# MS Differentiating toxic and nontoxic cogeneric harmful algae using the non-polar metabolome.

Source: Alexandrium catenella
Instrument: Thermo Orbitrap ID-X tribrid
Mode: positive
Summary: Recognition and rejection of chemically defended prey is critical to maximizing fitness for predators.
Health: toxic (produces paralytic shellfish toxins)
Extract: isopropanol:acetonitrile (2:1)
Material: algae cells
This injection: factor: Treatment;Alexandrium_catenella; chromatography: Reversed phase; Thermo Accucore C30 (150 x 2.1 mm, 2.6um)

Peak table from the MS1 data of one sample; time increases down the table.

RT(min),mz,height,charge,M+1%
8.87,603.535,2.4e6,1,39
8.87,173.449,2.1e6,-,-
8.87,917.828,1.6e6,1,71
8.87,1768.578,1.0e6,-,-
8.87,1742.562,9.8e5,-,-
8.87,869.466,5.6e5,-,-
8.87,884.231,5.3e5,-,-
8.88,551.503,3.1e6,1,41
8.88,173.448,2.1e6,-,-
8.88,1718.522,8.6e5,-,-
8.88,1851.138,7.0e5,-,-
8.89,843.774,4.7e5,-,-
8.89,857.886,4.6e5,-,-
8.90,361.222,5.7e5,-,-
8.91,906.849,3.6e6,1,54
8.91,891.812,1.8e6,1,47
8.91,880.824,1.0e6,-,-
8.91,549.488,8.9e5,-,-
8.91,954.847,5.6e5,-,-
8.92,857.748,2.2e6,1,34
8.92,908.862,1.6e6,1,87
8.92,892.833,1.4e6,1,74
8.92,1241.063,7.8e5,1,95
8.92,864.802,6.1e5,-,-
8.92,962.854,5.4e5,-,-
8.93,894.848,3.2e6,1,81
8.93,936.838,1.4e6,1,87
8.93,1147.967,7.6e5,-,-
8.93,1172.973,6.0e5,-,-
8.94,923.729,9.6e5,-,-
8.94,1662.478,8.1e5,1,88
8.94,871.715,6.8e5,-,-
8.94,949.745,6.7e5,-,-
8.95,1026.849,1.4e6,1,95
8.95,955.852,4.4e5,-,-
8.96,829.726,1.2e6,1,62
8.96,1198.986,5.6e5,-,-
8.96,1173.981,4.2e5,-,-
8.96,1170.963,2.1e6,1,76
8.96,904.833,1.7e6,-,-
8.96,1120.948,1.1e6,1,84
8.96,1002.849,7.8e5,1,84
8.96,1684.249,4.4e5,-,-
8.96,1068.916,3.9e5,-,-
8.97,1020.917,4.3e5,-,-
8.97,897.731,3.9e5,-,-
8.97,742.650,3.6e5,1,63
8.98,931.773,5.8e5,-,-
8.98,978.864,5.0e5,1,80
8.98,1175.919,4.5e5,-,-
8.99,868.739,3.0e6,1,64
8.99,896.770,2.7e6,1,80
8.99,886.692,2.2e6,-,-
8.99,968.770,2.2e6,1,80
8.99,794.724,1.9e6,1,55
8.99,948.801,1.4e6,1,56
8.99,940.739,1.4e6,-,-
8.99,846.755,1.3e6,1,56
8.99,872.771,1.2e6,-,-
8.99,750.559,1.1e6,1,47
8.99,840.708,1.1e6,1,57
8.99,914.723,1.1e6,1,68
8.99,860.677,1.0e6,-,-
8.99,700.628,1.0e6,1,48
8.99,890.723,9.5e5,-,-
8.99,932.676,9.2e5,1,80
8.99,874.786,8.1e5,1,50
8.99,764.574,8.0e5,1,49
8.99,994.786,7.9e5,1,76
8.99,919.758,5.4e5,-,-
8.99,927.742,4.6e5,1,54
8.99,827.710,4.5e5,-,-
9.03,1161.882,2.2e6,1,80
9.03,1227.005,8.1e5,1,73
9.04,1241.021,5.8e5,1,87
9.06,1099.888,1.3e6,1,79
9.06,1165.010,7.9e5,1,92
9.06,1179.026,6.0e5,1,77
9.07,1094.932,3.8e6,1,80
9.07,1201.934,4.6e5,-,-
9.07,928.833,2.8e6,1,64
9.07,1196.979,1.7e6,1,92
9.07,1223.998,8.9e5,-,-
9.07,1028.864,4.3e5,1,92
9.07,933.789,3.9e5,1,64
9.07,890.817,3.8e5,1,69
9.09,983.804,4.0e6,1,62
9.09,1048.927,2.6e6,1,72
9.09,1062.942,2.2e6,1,69
9.09,1006.880,8.1e5,1,69
9.09,994.880,4.8e5,1,75
9.09,1005.859,3.9e5,-,-
9.10,864.802,1.4e6,1,58
9.10,907.773,1.2e6,1,59
9.10,972.896,1.2e6,1,71
9.10,986.911,1.0e6,1,57
9.10,912.838,5.5e5,1,64
9.10,999.778,3.6e5,-,-
9.11,1072.948,8.1e5,1,87
9.11,1887.632,7.4e5,1,89
9.11,973.762,6.2e5,1,75
9.11,1913.647,4.0e5,1,165
9.12,878.854,5.9e5,1,59
9.12,1020.917,5.9e5,1,66
9.12,981.869,5.0e5,1,66
9.12,892.869,3.6e5,1,60
9.13,808.776,3.1e6,1,55
9.13,1222.995,1.0e6,-,-
9.13,926.818,8.8e5,-,-
9.13,1098.955,6.8e5,-,-
9.13,813.731,6.3e5,1,58
9.13,1172.979,5.1e5,1,77
9.13,1046.932,4.7e5,1,62
9.13,1202.938,4.0e5,-,-
9.14,932.901,7.1e5,1,65
9.15,862.823,2.5e6,1,68
9.15,782.760,2.4e6,1,57
9.15,787.715,7.4e5,1,54
9.15,436.342,3.5e5,-,-
9.16,1030.880,2.9e6,1,81
9.16,1167.026,6.0e5,1,96
9.16,927.821,5.7e5,-,-
9.16,1174.995,5.4e5,1,84
9.16,1035.835,5.2e5,1,62
9.16,852.838,4.9e5,1,61
9.16,867.778,4.6e5,1,83
9.16,866.854,4.0e5,1,70
9.16,946.917,4.0e5,1,89
9.17,1096.948,2.6e6,1,81
9.17,1150.986,7.9e5,1,28
9.17,836.807,7.7e5,1,56
9.17,1181.042,4.7e5,1,84
9.18,1009.820,1.9e6,1,66
9.18,1101.903,9.7e5,1,77
9.18,1074.943,8.6e5,1,92
9.18,1088.958,8.0e5,1,73
9.18,1153.935,7.2e5,1,87
9.18,1219.058,3.8e5,1,102
9.19,1225.007,7.0e5,1,112
9.19,226.951,4.0e5,-,-
9.21,1054.880,1.7e6,1,71
9.22,413.266,2.6e6,1,21
9.22,301.141,9.6e5,-,-
9.22,980.864,7.2e5,1,74
9.22,393.298,5.2e5,-,-
9.23,756.666,1.2e6,1,59
9.23,908.854,6.6e5,1,26
9.23,1249.011,4.0e5,1,98
9.24,930.849,1.4e6,1,57
9.25,909.788,3.8e6,1,64
9.25,954.849,1.2e6,1,70
9.25,932.864,1.1e6,1,65
9.26,1617.449,4.8e5,1,123
9.27,988.927,3.3e6,1,68
9.27,1770.572,9.3e5,1,129
9.27,1251.026,7.6e5,1,88
9.27,899.746,6.1e5,-,-
9.27,1791.631,3.7e5,1,105
9.28,1765.616,3.7e6,1,126
9.28,920.864,1.3e6,1,66
9.28,928.833,7.6e5,1,53
9.28,1201.010,7.5e5,1,58
9.28,979.852,7.0e5,-,-
9.29,173.448,9.0e5,-,-
9.29,605.550,8.4e5,1,36
9.29,1099.967,7.5e5,-,-
9.29,1175.998,4.3e5,-,-
9.29,871.457,3.9e5,-,-
9.29,886.272,3.8e5,-,-
9.30,934.880,3.0e6,1,57
9.30,1269.094,1.5e6,1,66
9.30,910.822,1.4e6,1,72
9.30,579.535,1.3e6,1,34
9.30,577.519,8.5e5,1,53
9.30,173.449,7.0e5,-,-
9.30,1022.932,6.0e5,1,54
9.30,919.844,5.2e5,1,87
9.30,900.750,4.5e5,-,-
9.30,361.222,4.2e5,-,-
9.31,1744.556,3.6e6,1,130
9.31,922.880,2.5e6,1,54
9.31,1080.895,2.0e6,1,84
9.31,1713.585,1.7e6,1,150
9.31,1030.880,1.0e6,1,66
9.31,951.760,9.4e5,1,64
9.31,892.832,5.2e5,1,63
9.31,857.757,1.1e6,1,56
9.31,1098.963,8.5e5,-,-
9.31,886.782,7.5e5,-,-
9.31,1032.911,4.9e5,1,67
9.31,1274.049,4.7e5,-,-
9.32,1718.540,5.6e5,1,113
9.32,1145.042,4.3e5,1,81
9.33,1074.964,2.7e6,1,90
9.33,1079.919,6.2e5,1,81
9.33,1150.987,6.1e5,-,-
9.33,1125.980,5.8e5,-,-
9.34,1049.951,2.0e6,1,34
9.34,1006.895,2.0e6,1,69
9.34,1053.903,7.9e5,1,84
